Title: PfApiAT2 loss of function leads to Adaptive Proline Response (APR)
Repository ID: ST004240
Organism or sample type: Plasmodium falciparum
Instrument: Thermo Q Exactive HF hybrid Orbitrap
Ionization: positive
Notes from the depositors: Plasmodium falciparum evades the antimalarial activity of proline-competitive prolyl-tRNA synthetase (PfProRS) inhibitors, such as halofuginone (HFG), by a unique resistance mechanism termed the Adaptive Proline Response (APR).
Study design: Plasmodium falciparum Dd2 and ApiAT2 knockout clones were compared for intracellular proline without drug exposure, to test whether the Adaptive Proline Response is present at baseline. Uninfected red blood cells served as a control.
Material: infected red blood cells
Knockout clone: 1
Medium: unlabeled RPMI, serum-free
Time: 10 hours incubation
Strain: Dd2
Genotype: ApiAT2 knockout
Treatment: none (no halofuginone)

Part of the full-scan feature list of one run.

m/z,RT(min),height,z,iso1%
655.275,1.85,3.3e5,-,-
329.149,1.86,8.4e5,1,21
418.279,1.86,8.1e5,-,-
563.265,1.86,4.9e5,1,40
654.618,1.86,3.1e5,1,50
626.588,1.86,8.5e5,-,-
670.610,1.86,8.2e5,1,47
597.270,1.86,7.9e5,-,-
644.597,1.87,1.1e6,-,-
434.274,1.87,3.7e5,-,-
297.242,1.87,3.0e5,-,-
98.984,1.87,5.3e5,-,-
439.230,1.87,3.4e5,-,-
668.594,1.88,1.3e6,1,46
211.109,1.88,1.1e6,-,-
620.597,1.88,1.5e6,1,46
602.587,1.88,1.1e6,1,41
455.225,1.88,6.5e5,1,23
645.600,1.88,5.1e5,-,-
454.173,1.88,4.7e5,-,-
509.211,1.88,4.6e5,-,-
618.581,1.88,4.5e5,1,40
155.047,1.88,4.3e5,-,-
448.186,1.88,3.5e5,1,30
627.590,1.88,3.5e5,-,-
415.232,1.88,3.4e5,-,-
598.274,1.88,3.2e5,-,-
642.578,1.88,3.0e5,1,47
600.571,1.88,3.5e5,1,47
450.269,1.89,3.3e5,-,-
508.207,1.90,1.4e6,-,-
432.191,1.90,1.0e6,1,30
178.086,1.90,3.8e5,-,-
496.244,1.90,3.4e5,-,-
574.555,1.90,3.3e5,-,-
592.566,1.90,3.0e5,1,46
546.524,1.90,1.3e6,1,38
663.242,1.90,1.1e6,1,40
115.076,1.90,6.5e5,-,-
566.550,1.90,6.2e5,1,41
489.234,1.90,4.5e5,1,30
510.224,1.90,4.0e5,-,-
586.516,1.90,3.0e5,1,42
564.534,1.91,1.5e6,1,39
325.118,1.91,5.2e5,-,-
600.368,1.91,5.4e5,-,-
534.342,1.91,2.9e5,1,34
74.096,1.92,9.4e5,-,-
633.231,1.92,7.4e5,1,38
299.161,1.92,3.2e5,-,-
560.501,1.92,1.2e6,1,38
556.440,1.92,3.9e5,1,30
368.388,1.92,3.7e5,-,-
558.485,1.93,1.0e6,1,36
107.070,1.93,3.3e5,-,-
267.112,1.93,2.9e5,-,-
506.493,1.94,1.1e6,1,31
524.503,1.94,1.0e6,1,37
703.706,1.94,7.8e5,1,53
532.470,1.94,5.7e5,1,34
421.232,1.94,3.5e5,-,-
500.179,1.94,3.0e5,-,-
340.356,1.94,2.9e6,1,30
492.477,1.94,2.5e6,1,38
510.488,1.94,2.3e6,1,41
74.096,1.94,9.8e5,-,-
275.258,1.94,5.3e5,-,-
512.504,1.94,4.2e5,-,-
164.107,1.94,3.6e5,-,-
299.138,1.95,5.0e5,-,-
352.356,1.95,4.9e5,-,-
75.074,1.96,1.3e6,-,-
84.584,1.96,1.1e6,-,-
211.169,1.96,9.1e5,1,13
724.526,1.96,6.4e5,1,48
75.185,1.96,6.1e5,-,-
75.073,1.96,4.2e5,-,-
221.175,1.96,3.0e5,-,-
409.174,1.96,2.2e6,1,22
209.153,1.96,1.3e6,-,-
408.307,1.96,1.2e6,1,28
245.174,1.96,5.3e5,-,-
181.158,1.96,5.0e5,-,-
303.304,1.96,3.6e5,-,-
84.835,1.96,3.1e5,-,-
240.232,1.96,3.0e5,-,-
673.659,1.96,9.1e5,1,48
191.143,1.96,6.8e5,-,-
173.132,1.96,5.7e5,-,-
376.296,1.96,5.2e5,-,-
163.148,1.96,4.5e5,-,-
254.211,1.96,4.4e5,-,-
509.279,1.96,3.5e5,-,-
236.162,1.96,2.9e5,-,-
208.169,1.97,1.3e6,1,19
358.308,1.97,4.9e5,-,-
250.177,1.97,4.9e5,-,-
229.199,1.97,1.3e6,-,-
193.159,1.97,7.0e5,-,-
175.148,1.97,3.9e5,-,-
170.154,1.97,2.9e5,-,-
312.325,1.98,1.5e6,1,24
647.644,1.98,1.2e6,1,48
120.056,1.98,8.3e5,-,-
324.325,1.98,5.9e5,1,27
144.982,1.98,4.6e5,-,-
227.164,1.98,3.3e5,-,-
247.227,1.98,3.3e5,-,-
478.197,1.98,1.1e6,1,37
367.335,1.99,9.9e5,-,-
542.249,1.99,6.1e5,1,34
368.338,1.99,4.1e5,-,-
308.294,2.00,6.9e5,1,18
192.138,2.00,5.4e5,-,-
376.318,2.00,1.2e6,-,-
644.394,2.00,1.0e6,1,42
282.279,2.00,1.0e6,1,25
284.294,2.00,7.8e5,1,19
505.327,2.00,3.7e5,-,-
356.342,2.00,3.1e5,-,-
347.315,2.01,5.2e5,-,-
496.306,2.01,4.8e5,1,32
364.341,2.02,6.3e5,-,-
224.092,2.02,5.3e5,-,-
287.139,2.02,5.1e5,-,-
359.159,2.02,3.2e5,-,-
374.302,2.02,1.6e6,1,21
212.201,2.02,1.1e6,1,12
532.355,2.02,9.1e5,1,41
333.299,2.02,8.2e5,-,-
350.326,2.02,7.1e5,1,21
345.144,2.02,7.1e5,1,20
399.394,2.02,4.8e5,1,23
395.363,2.02,3.6e5,1,35
225.196,2.03,8.9e5,1,12
249.206,2.03,8.7e5,-,-
397.378,2.03,6.3e5,1,24
278.247,2.03,3.8e5,-,-
152.070,2.03,3.5e5,-,-
335.294,2.03,3.5e5,-,-
343.164,2.03,3.1e5,-,-
319.284,2.03,2.8e6,1,20
336.310,2.03,2.1e6,1,18
256.263,2.03,6.1e5,-,-
228.232,2.03,4.4e5,-,-
127.112,2.03,3.7e5,-,-
627.244,2.04,5.3e5,1,40
599.249,2.04,4.5e5,1,39
285.123,2.04,4.3e5,-,-
540.332,2.04,1.5e6,1,34
600.353,2.04,8.1e5,1,35
169.086,2.04,6.5e5,-,-
414.321,2.04,5.0e5,1,33
605.308,2.04,4.1e5,1,40
371.123,2.04,4.0e5,-,-
151.096,2.04,3.8e5,-,-
464.430,2.04,3.6e5,-,-
165.091,2.04,3.3e5,-,-
400.305,2.04,1.1e6,1,20
307.247,2.04,7.0e5,1,18
220.082,2.04,5.4e5,-,-
166.086,2.05,1.1e6,-,-
291.252,2.05,6.8e5,-,-
392.242,2.05,3.1e5,-,-
123.081,2.05,1.5e6,-,-
251.164,2.05,1.1e6,-,-
366.300,2.05,1.0e6,1,26
368.315,2.05,1.0e6,1,24
291.216,2.05,9.8e5,-,-
324.289,2.05,9.4e5,1,24
267.159,2.05,8.4e5,-,-
167.106,2.05,7.0e5,-,-
319.298,2.05,6.1e5,-,-
329.149,2.05,5.6e5,-,-
394.352,2.05,5.6e5,-,-
347.159,2.05,5.5e5,1,30
298.273,2.05,5.5e5,-,-
408.368,2.05,5.2e5,-,-
277.237,2.05,4.5e5,-,-
139.075,2.05,4.1e5,-,-
382.315,2.05,3.9e5,-,-
225.148,2.05,3.8e5,-,-
113.060,2.05,3.7e5,-,-
419.351,2.05,3.7e5,-,-
308.279,2.05,3.7e5,-,-
233.174,2.05,3.5e5,-,-
234.162,2.05,3.5e5,-,-
195.138,2.05,3.2e5,-,-
280.263,2.05,3.1e5,-,-
149.096,2.05,2.9e5,-,-
250.177,2.06,2.3e6,1,14
631.275,2.06,1.6e6,1,37
200.201,2.06,1.1e6,1,17
380.336,2.06,1.0e6,1,20
183.101,2.06,8.3e5,-,-
239.200,2.06,8.3e5,-,-
293.195,2.06,7.9e5,-,-
141.091,2.06,7.5e5,-,-
363.310,2.06,7.1e5,-,-
111.081,2.06,6.3e5,-,-
